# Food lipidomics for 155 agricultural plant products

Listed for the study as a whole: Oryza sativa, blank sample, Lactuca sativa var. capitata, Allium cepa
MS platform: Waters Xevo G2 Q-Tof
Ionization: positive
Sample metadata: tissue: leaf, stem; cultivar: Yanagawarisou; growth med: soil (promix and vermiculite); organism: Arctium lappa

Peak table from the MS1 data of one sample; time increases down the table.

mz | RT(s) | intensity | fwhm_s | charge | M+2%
719.469 | 706 | 3.1e2 | 2 | - | -
118.084 | 707 | 4.5e2 | 1 | - | -
183.153 | 707 | 4.1e2 | 2 | - | -
688.487 | 707 | 3.4e2 | 1 | - | -
690.484 | 707 | 9.7e2 | 2 | - | -
169.132 | 707 | 6.3e2 | 5 | - | -
129.103 | 707 | 5.6e2 | 3 | - | -
716.517 | 707 | 4.6e2 | 3 | - | -
871.565 | 707 | 6.9e2 | 2 | - | -
1387.299 | 708 | 3.5e2 | 2 | - | -
188.959 | 708 | 1.0e3 | 11 | - | -
690.503 | 708 | 7.5e2 | 5 | 1 | -
111.093 | 708 | 4.6e2 | 2 | - | -
149.025 | 708 | 7.6e2 | 4 | - | -
800.833 | 708 | 5.8e2 | 2 | - | -
149.928 | 708 | 1.2e3 | 6 | - | -
872.571 | 709 | 4.5e2 | 3 | - | -
207.157 | 709 | 3.7e2 | 1 | - | -
1387.262 | 709 | 3.6e2 | 1 | - | -
129.099 | 709 | 3.1e2 | 2 | - | -
537.446 | 709 | 3.1e2 | 3 | - | -
575.483 | 709 | 4.0e2 | 2 | - | -
338.344 | 709 | 3.2e2 | 2 | - | -
170.129 | 710 | 1.1e3 | 13 | - | -
207.161 | 710 | 3.8e2 | 3 | - | -
427.382 | 710 | 2.9e2 | 2 | - | -
139.124 | 710 | 9.7e2 | 2 | - | -
183.148 | 710 | 2.8e2 | 4 | - | -
190.958 | 710 | 9.8e2 | 6 | - | -
758.567 | 710 | 4.3e2 | 5 | - | -
575.501 | 710 | 3.9e2 | 2 | - | -
536.429 | 711 | 3.2e2 | 2 | - | -
125.110 | 711 | 3.0e2 | 4 | - | -
688.490 | 711 | 3.8e2 | 4 | - | -
575.510 | 711 | 3.1e2 | 3 | - | -
690.512 | 712 | 9.4e2 | 5 | - | -
695.455 | 712 | 3.9e2 | 4 | - | -
716.508 | 712 | 3.0e2 | 3 | - | -
169.132 | 712 | 6.2e2 | 2 | - | -
151.120 | 712 | 3.6e2 | 4 | - | -
872.562 | 712 | 4.9e2 | 2 | - | -
111.091 | 713 | 4.7e2 | 2 | - | -
697.475 | 713 | 3.0e2 | 1 | - | -
712.485 | 713 | 5.6e2 | 4 | - | -
893.549 | 713 | 4.9e2 | 5 | - | -
279.156 | 713 | 4.5e2 | 4 | - | -
1053.905 | 713 | 3.5e2 | 3 | - | -
169.135 | 713 | 5.8e2 | 3 | - | -
827.812 | 713 | 3.8e2 | 2 | - | -
338.350 | 713 | 3.4e2 | 4 | - | -
129.099 | 713 | 3.2e2 | 2 | - | -
114.088 | 713 | 3.1e2 | 2 | - | -
183.147 | 714 | 3.4e2 | 2 | - | -
171.148 | 714 | 3.3e2 | 2 | - | -
691.505 | 714 | 3.2e2 | 2 | - | -
691.523 | 714 | 2.8e2 | 2 | - | -
167.034 | 714 | 5.6e2 | 4 | - | -
673.460 | 714 | 4.3e2 | 2 | - | -
716.529 | 714 | 3.4e2 | 2 | - | -
536.434 | 714 | 3.0e2 | 4 | - | -
118.085 | 715 | 6.2e2 | 2 | - | -
199.166 | 715 | 4.2e2 | 1 | - | -
688.488 | 715 | 3.0e2 | 3 | - | -
871.586 | 716 | 9.4e2 | 6 | - | -
836.785 | 716 | 5.7e2 | 2 | - | -
795.761 | 716 | 3.9e2 | 2 | - | -
715.539 | 716 | 3.1e2 | 2 | - | -
712.495 | 716 | 5.4e2 | 2 | - | -
171.147 | 716 | 4.5e2 | 3 | - | -
715.500 | 716 | 3.2e2 | 2 | - | -
794.794 | 716 | 5.7e2 | 3 | - | -
151.122 | 716 | 4.5e2 | 2 | - | -
695.466 | 716 | 3.7e2 | 4 | - | -
835.811 | 717 | 4.0e2 | 4 | - | -
392.286 | 717 | 3.6e2 | 10 | - | -
169.132 | 717 | 6.7e2 | 4 | - | -
1278.847 | 717 | 4.3e2 | 2 | - | -
688.500 | 717 | 3.1e2 | 2 | - | -
872.582 | 717 | 7.3e2 | 2 | - | -
1572.546 | 717 | 5.0e2 | 2 | - | -
149.022 | 718 | 8.6e2 | 6 | - | -
118.084 | 718 | 3.9e2 | 2 | - | -
1387.263 | 718 | 3.0e2 | 2 | - | -
147.928 | 718 | 7.8e2 | 2 | - | -
139.122 | 718 | 3.4e2 | 2 | - | -
183.148 | 718 | 2.9e2 | 3 | - | -
171.100 | 718 | 2.8e2 | 1 | - | -
714.505 | 718 | 1.2e3 | 8 | - | -
690.501 | 718 | 1.1e3 | 7 | - | -
716.509 | 718 | 5.0e2 | 1 | - | -
712.503 | 719 | 7.5e2 | 3 | - | -
167.033 | 719 | 5.1e2 | 3 | - | -
167.036 | 719 | 3.4e2 | 2 | - | -
713.489 | 719 | 2.8e2 | 6 | - | -
1554.556 | 720 | 3.6e2 | 4 | 1 | -
893.545 | 720 | 2.9e2 | 3 | - | -
782.576 | 720 | 5.5e2 | 2 | - | -
1365.232 | 720 | 5.0e2 | 1 | - | -
872.573 | 720 | 4.5e2 | 4 | - | -
691.521 | 720 | 4.0e2 | 2 | - | -
1554.495 | 720 | 4.0e2 | 2 | - | -
690.509 | 721 | 1.1e3 | 3 | - | -
835.791 | 721 | 5.2e2 | 2 | - | -
342.262 | 721 | 2.9e2 | 2 | - | -
794.775 | 721 | 1.3e3 | 10 | - | -
1573.532 | 721 | 6.0e2 | 8 | - | -
129.103 | 721 | 4.1e2 | 3 | - | -
169.133 | 721 | 6.9e2 | 5 | - | -
673.466 | 721 | 3.9e2 | 2 | - | -
697.476 | 721 | 3.0e2 | 3 | - | -
712.517 | 721 | 2.9e2 | 2 | - | -
818.854 | 721 | 5.7e2 | 2 | - | -
125.108 | 721 | 3.4e2 | 3 | - | -
1571.528 | 722 | 9.6e2 | 3 | - | -
498.525 | 722 | 3.5e2 | 2 | - | -
714.519 | 722 | 1.1e3 | 2 | - | -
149.026 | 722 | 6.1e2 | 3 | - | -
836.815 | 722 | 5.5e2 | 4 | - | -
111.092 | 722 | 4.0e2 | 8 | - | -
796.786 | 722 | 3.0e2 | 3 | - | -
411.382 | 722 | 2.9e2 | 2 | - | -
183.153 | 722 | 2.8e2 | 2 | - | -
392.283 | 723 | 5.5e2 | 2 | - | -
795.777 | 723 | 9.4e2 | 7 | - | -
695.475 | 723 | 4.5e2 | 3 | - | -
114.091 | 723 | 3.7e2 | 1 | - | -
199.169 | 723 | 2.9e2 | 3 | - | -
871.582 | 723 | 7.2e2 | 10 | - | -
188.959 | 724 | 7.5e2 | 2 | - | -
129.099 | 724 | 3.8e2 | 3 | - | -
338.338 | 724 | 3.4e2 | 2 | - | -
716.526 | 724 | 3.4e2 | 2 | - | -
419.311 | 724 | 5.2e2 | 2 | - | -
536.434 | 724 | 3.5e2 | 3 | - | -
1555.511 | 724 | 3.1e2 | 1 | - | -
712.495 | 724 | 7.8e2 | 4 | - | -
1298.245 | 724 | 7.7e2 | 1 | - | -
170.129 | 725 | 1.1e3 | 8 | - | -
111.091 | 725 | 3.6e2 | 4 | - | -
716.515 | 725 | 3.1e2 | 2 | - | -
872.576 | 725 | 5.2e2 | 4 | - | -
695.465 | 725 | 5.2e2 | 3 | - | -
795.787 | 725 | 4.5e2 | 1 | - | -
835.817 | 725 | 3.2e2 | 3 | - | -
151.121 | 725 | 3.1e2 | 4 | - | -
171.137 | 725 | 3.0e2 | 2 | - | -
139.122 | 726 | 4.4e2 | 7 | - | -
690.504 | 726 | 9.8e2 | 5 | - | -
188.959 | 726 | 8.8e2 | 2 | - | -
715.513 | 726 | 5.1e2 | 3 | - | -
691.492 | 726 | 3.5e2 | 2 | - | -
241.203 | 726 | 4.3e2 | 1 | - | -
841.826 | 726 | 3.5e2 | 3 | - | -
183.148 | 727 | 4.2e2 | 1 | - | -
1573.548 | 727 | 3.2e2 | 2 | - | -
410.385 | 727 | 8.7e2 | 4 | - | -
894.547 | 727 | 4.1e2 | 2 | - | -
673.480 | 727 | 4.0e2 | 4 | - | -
125.107 | 727 | 3.6e2 | 2 | - | -
149.931 | 727 | 1.3e3 | 8 | - | -
871.551 | 727 | 9.2e2 | 2 | - | -
171.148 | 727 | 4.3e2 | 3 | - | -
279.163 | 727 | 3.9e2 | 3 | - | -
836.816 | 727 | 3.8e2 | 3 | - | -
712.486 | 728 | 5.1e2 | 4 | - | -
872.597 | 728 | 3.7e2 | 6 | - | -
871.596 | 729 | 4.1e2 | 4 | - | -
782.558 | 729 | 3.9e2 | 3 | - | -
1298.249 | 729 | 3.4e2 | 3 | - | -
129.103 | 729 | 4.1e2 | 3 | - | -
392.293 | 729 | 3.7e2 | 1 | - | -
167.034 | 729 | 3.9e2 | 3 | - | -
207.158 | 729 | 3.7e2 | 2 | - | -
171.132 | 729 | 3.3e2 | 2 | - | -
691.502 | 729 | 4.6e2 | 3 | - | -
688.500 | 729 | 4.3e2 | 3 | - | -
125.105 | 729 | 4.2e2 | 6 | - | -
371.319 | 729 | 3.3e2 | 2 | - | -
575.512 | 729 | 3.3e2 | 2 | - | -
1572.518 | 730 | 4.7e2 | 2 | 1 | -
207.153 | 730 | 3.4e2 | 2 | - | -
241.204 | 730 | 3.2e2 | 2 | - | -
190.958 | 730 | 7.8e2 | 10 | - | -
714.507 | 730 | 8.1e2 | 7 | - | -
712.498 | 730 | 4.9e2 | 3 | 1 | -
871.554 | 730 | 6.1e2 | 4 | - | -
128.106 | 730 | 4.0e2 | 4 | - | -
241.206 | 731 | 4.1e2 | 2 | - | -
151.123 | 731 | 3.5e2 | 4 | - | -
171.146 | 731 | 3.6e2 | 2 | - | -
836.834 | 731 | 4.0e2 | 1 | - | -
169.132 | 732 | 8.4e2 | 6 | - | -
241.200 | 732 | 3.6e2 | 3 | - | -
691.499 | 732 | 3.5e2 | 1 | - | -
719.457 | 732 | 2.8e2 | 2 | - | -
712.472 | 732 | 5.0e2 | 2 | - | -
392.288 | 732 | 4.3e2 | 3 | 1 | -
149.927 | 733 | 9.5e2 | 2 | - | -
188.958 | 733 | 7.4e2 | 4 | - | -
279.154 | 733 | 7.3e2 | 2 | - | -
714.477 | 733 | 4.6e2 | 3 | - | -
391.282 | 734 | 1.4e3 | 6 | - | -
170.123 | 734 | 5.2e2 | 3 | - | -
111.092 | 734 | 3.5e2 | 4 | - | -
118.085 | 734 | 2.8e2 | 3 | - | -
279.163 | 734 | 6.1e2 | 1 | - | -
149.932 | 734 | 8.9e2 | 7 | - | -
713.508 | 734 | 3.7e2 | 3 | - | -
835.795 | 734 | 3.3e2 | 1 | - | -
716.504 | 735 | 2.9e2 | 3 | - | -
717.449 | 735 | 2.8e2 | 2 | - | -
872.590 | 735 | 4.7e2 | 2 | - | -
128.109 | 735 | 3.2e2 | 2 | - | -
782.572 | 736 | 4.2e2 | 1 | - | -
758.563 | 736 | 4.0e2 | 2 | - | -
199.168 | 736 | 3.3e2 | 2 | - | -
871.576 | 736 | 8.0e2 | 6 | 1 | -
129.102 | 736 | 5.6e2 | 3 | - | -
125.108 | 736 | 5.6e2 | 3 | - | -
688.490 | 736 | 4.5e2 | 4 | - | -
893.553 | 736 | 3.7e2 | 1 | - | -
155.114 | 737 | 4.8e2 | 2 | - | -
139.043 | 737 | 2.9e2 | 2 | - | -
575.497 | 737 | 3.9e2 | 2 | - | -
690.512 | 737 | 9.0e2 | 6 | - | -
716.525 | 737 | 3.4e2 | 1 | - | -
695.475 | 737 | 2.8e2 | 3 | - | -
149.928 | 737 | 8.1e2 | 2 | - | -
188.958 | 737 | 8.0e2 | 7 | - | -
822.813 | 737 | 6.4e2 | 2 | - | -
714.509 | 738 | 8.8e2 | 10 | 1 | -
391.289 | 738 | 7.9e2 | 2 | - | -
392.287 | 738 | 3.9e2 | 3 | - | -
118.087 | 738 | 3.8e2 | 4 | - | -
712.491 | 738 | 4.7e2 | 5 | - | -
111.092 | 738 | 3.3e2 | 4 | - | -
1365.303 | 739 | 6.0e2 | 2 | 1 | -
536.434 | 739 | 3.8e2 | 5 | - | -
697.472 | 739 | 3.0e2 | 1 | - | -
410.380 | 739 | 8.5e2 | 4 | - | -
872.573 | 739 | 4.8e2 | 5 | - | -
715.496 | 739 | 4.3e2 | 2 | - | -
170.128 | 739 | 1.0e3 | 30 | - | -
782.550 | 739 | 4.6e2 | 1 | - | -
719.460 | 739 | 4.5e2 | 3 | - | -
872.589 | 739 | 3.4e2 | 3 | - | -
241.204 | 739 | 3.0e2 | 3 | - | -
209.075 | 740 | 3.6e2 | 1 | - | -
691.515 | 740 | 3.5e2 | 4 | 1 | -
695.481 | 740 | 3.4e2 | 1 | - | -
149.931 | 740 | 1.1e3 | 15 | - | -
863.831 | 740 | 4.2e2 | 8 | - | -
391.282 | 741 | 1.4e3 | 14 | - | -
410.394 | 741 | 1.0e3 | 1 | - | -
111.088 | 741 | 4.2e2 | 3 | - | -
419.315 | 741 | 3.2e2 | 2 | - | -
758.575 | 741 | 2.8e2 | 2 | - | -
183.147 | 741 | 4.5e2 | 2 | - | -
190.958 | 741 | 9.4e2 | 11 | - | -
450.371 | 741 | 3.0e2 | 2 | - | -
893.527 | 741 | 2.9e2 | 2 | - | -
149.023 | 742 | 9.2e2 | 21 | - | -
715.505 | 742 | 4.2e2 | 4 | - | -
690.507 | 742 | 8.7e2 | 3 | - | -
822.805 | 742 | 7.6e2 | 6 | - | -
691.501 | 742 | 4.1e2 | 2 | - | -
171.150 | 742 | 4.0e2 | 5 | - | -
151.121 | 742 | 6.9e2 | 3 | - | -
871.560 | 742 | 4.9e2 | 3 | - | -
713.494 | 743 | 4.0e2 | 3 | - | -
167.034 | 743 | 4.7e2 | 5 | - | -
575.504 | 743 | 3.6e2 | 3 | - | -
241.199 | 743 | 2.9e2 | 4 | - | -
114.093 | 744 | 3.1e2 | 5 | - | -
391.288 | 744 | 1.1e3 | 2 | - | -
125.105 | 744 | 3.6e2 | 4 | - | -
690.502 | 745 | 1.2e3 | 2 | - | -
147.925 | 745 | 4.9e2 | 2 | - | -
199.172 | 745 | 3.0e2 | 4 | - | -
147.934 | 745 | 5.6e2 | 4 | - | -
864.849 | 745 | 4.9e2 | 2 | - | -
719.447 | 745 | 3.6e2 | 1 | - | -
128.108 | 746 | 3.2e2 | 7 | - | -
872.556 | 746 | 3.3e2 | 2 | - | -
149.025 | 746 | 6.0e2 | 3 | - | -
895.527 | 747 | 5.8e2 | 2 | - | -
188.956 | 747 | 7.5e2 | 4 | - | -
392.288 | 747 | 5.7e2 | 4 | - | -
129.101 | 747 | 5.8e2 | 2 | - | -
872.574 | 747 | 5.2e2 | 5 | - | -
183.148 | 747 | 3.4e2 | 3 | - | -
114.093 | 747 | 4.8e2 | 2 | - | -
575.496 | 747 | 3.4e2 | 2 | - | -
714.505 | 748 | 1.0e3 | 5 | 1 | -
894.540 | 748 | 3.3e2 | 2 | - | -
712.478 | 748 | 3.2e2 | 2 | - | -
139.120 | 749 | 4.8e2 | 2 | - | -
392.293 | 749 | 7.2e2 | 1 | - | -
139.122 | 749 | 2.8e2 | 10 | - | -
241.204 | 749 | 5.0e2 | 2 | - | -
695.468 | 749 | 5.2e2 | 2 | - | -
688.492 | 749 | 2.8e2 | 3 | - | -
209.080 | 750 | 4.3e2 | 2 | - | -
782.575 | 750 | 3.0e2 | 4 | - | -
147.930 | 751 | 1.2e3 | 9 | - | -
169.133 | 751 | 7.5e2 | 14 | - | -
118.087 | 751 | 4.9e2 | 1 | - | -
241.208 | 751 | 2.9e2 | 2 | - | -
190.961 | 751 | 6.1e2 | 2 | - | -
111.088 | 751 | 3.1e2 | 2 | - | -
691.510 | 751 | 3.2e2 | 3 | - | -
125.100 | 752 | 5.0e2 | 3 | - | -
536.437 | 752 | 4.2e2 | 7 | - | -
695.470 | 752 | 3.6e2 | 2 | - | -
695.452 | 752 | 5.4e2 | 3 | - | -
125.107 | 752 | 4.7e2 | 2 | - | -
129.102 | 752 | 4.2e2 | 3 | - | -
167.032 | 752 | 6.6e2 | 2 | - | -
872.564 | 752 | 5.3e2 | 2 | - | -
392.282 | 753 | 7.6e2 | 1 | - | -
301.211 | 753 | 2.9e2 | 2 | - | -
391.278 | 753 | 9.3e2 | 3 | - | -
871.571 | 753 | 5.4e2 | 6 | - | -
128.106 | 753 | 4.6e2 | 2 | - | -
155.117 | 753 | 3.4e2 | 4 | - | -
190.956 | 753 | 1.3e3 | 7 | - | -
691.519 | 753 | 4.1e2 | 6 | 1 | -
199.167 | 753 | 3.1e2 | 6 | - | -
690.505 | 753 | 9.3e2 | 4 | - | -
129.103 | 754 | 3.6e2 | 2 | - | -
147.927 | 754 | 1.0e3 | 2 | - | -
871.555 | 754 | 4.3e2 | 4 | - | -
139.120 | 754 | 3.5e2 | 4 | - | -
391.284 | 754 | 1.1e3 | 5 | - | -
712.479 | 754 | 3.7e2 | 2 | - | -
716.506 | 755 | 5.8e2 | 2 | - | -
392.288 | 756 | 5.1e2 | 2 | - | -
111.095 | 756 | 5.1e2 | 1 | - | -
118.093 | 756 | 4.1e2 | 2 | - | -
719.449 | 757 | 3.8e2 | 3 | - | -
673.475 | 757 | 3.5e2 | 3 | - | -
391.290 | 757 | 7.8e2 | 5 | - | -
169.136 | 757 | 7.0e2 | 3 | - | -
392.293 | 757 | 8.6e2 | 2 | - | -
128.103 | 757 | 4.2e2 | 1 | - | -
690.500 | 758 | 1.0e3 | 3 | - | -
713.499 | 758 | 4.8e2 | 2 | - | -
714.498 | 758 | 1.1e3 | 4 | - | -
188.206 | 758 | 3.2e2 | 1 | - | -
207.156 | 759 | 3.2e2 | 2 | - | -
871.562 | 759 | 4.5e2 | 2 | - | -
190.949 | 759 | 4.0e2 | 2 | - | -
111.095 | 759 | 3.9e2 | 3 | - | -
118.086 | 760 | 3.9e2 | 1 | - | -
129.105 | 760 | 3.0e2 | 4 | - | -
391.285 | 761 | 7.7e2 | 5 | - | -
712.495 | 761 | 6.8e2 | 4 | - | -
169.127 | 761 | 3.2e2 | 2 | - | -
125.111 | 761 | 3.0e2 | 3 | - | -
697.489 | 761 | 2.9e2 | 5 | - | -
125.104 | 761 | 4.0e2 | 1 | - | -
279.156 | 761 | 7.1e2 | 2 | - | -
149.027 | 761 | 3.3e2 | 8 | - | -
149.025 | 762 | 7.1e2 | 4 | 1 | -
673.490 | 762 | 3.0e2 | 3 | - | -
695.434 | 762 | 3.0e2 | 4 | - | -
688.502 | 762 | 5.3e2 | 1 | - | -
719.441 | 762 | 3.5e2 | 3 | - | -
199.168 | 762 | 3.2e2 | 3 | - | -
147.939 | 762 | 4.7e2 | 2 | - | -
688.491 | 762 | 4.2e2 | 3 | - | -
716.515 | 762 | 6.5e2 | 1 | - | -
190.960 | 763 | 8.4e2 | 11 | - | -
719.452 | 763 | 4.3e2 | 2 | 1 | -
241.205 | 763 | 3.8e2 | 4 | - | -
139.124 | 763 | 2.9e2 | 9 | - | -
710.486 | 763 | 4.1e2 | 2 | - | -
114.092 | 763 | 2.8e2 | 2 | - | -
690.501 | 764 | 1.4e3 | 2 | 1 | 14
169.135 | 764 | 5.0e2 | 5 | - | -
688.504 | 764 | 4.3e2 | 2 | - | -
183.149 | 764 | 4.8e2 | 1 | - | -
712.471 | 764 | 4.6e2 | 2 | - | -
575.500 | 765 | 7.1e2 | 1 | - | -
188.960 | 765 | 9.2e2 | 10 | - | -
697.476 | 765 | 4.9e2 | 2 | - | -
716.515 | 765 | 4.2e2 | 2 | - | -
118.088 | 765 | 4.8e2 | 2 | - | -
717.443 | 765 | 3.2e2 | 3 | - | -
241.207 | 766 | 4.6e2 | 2 | - | -
712.486 | 766 | 1.1e3 | 5 | - | -
114.092 | 766 | 3.2e2 | 1 | - | -
695.463 | 767 | 6.0e2 | 13 | - | -
691.514 | 767 | 7.0e2 | 5 | - | -
147.933 | 768 | 1.1e3 | 9 | - | -
712.487 | 768 | 9.1e2 | 7 | - | -
688.486 | 768 | 5.3e2 | 3 | 1 | -
713.502 | 768 | 4.4e2 | 4 | - | -
391.288 | 768 | 4.8e2 | 5 | 1 | -
125.109 | 768 | 3.4e2 | 4 | - | -
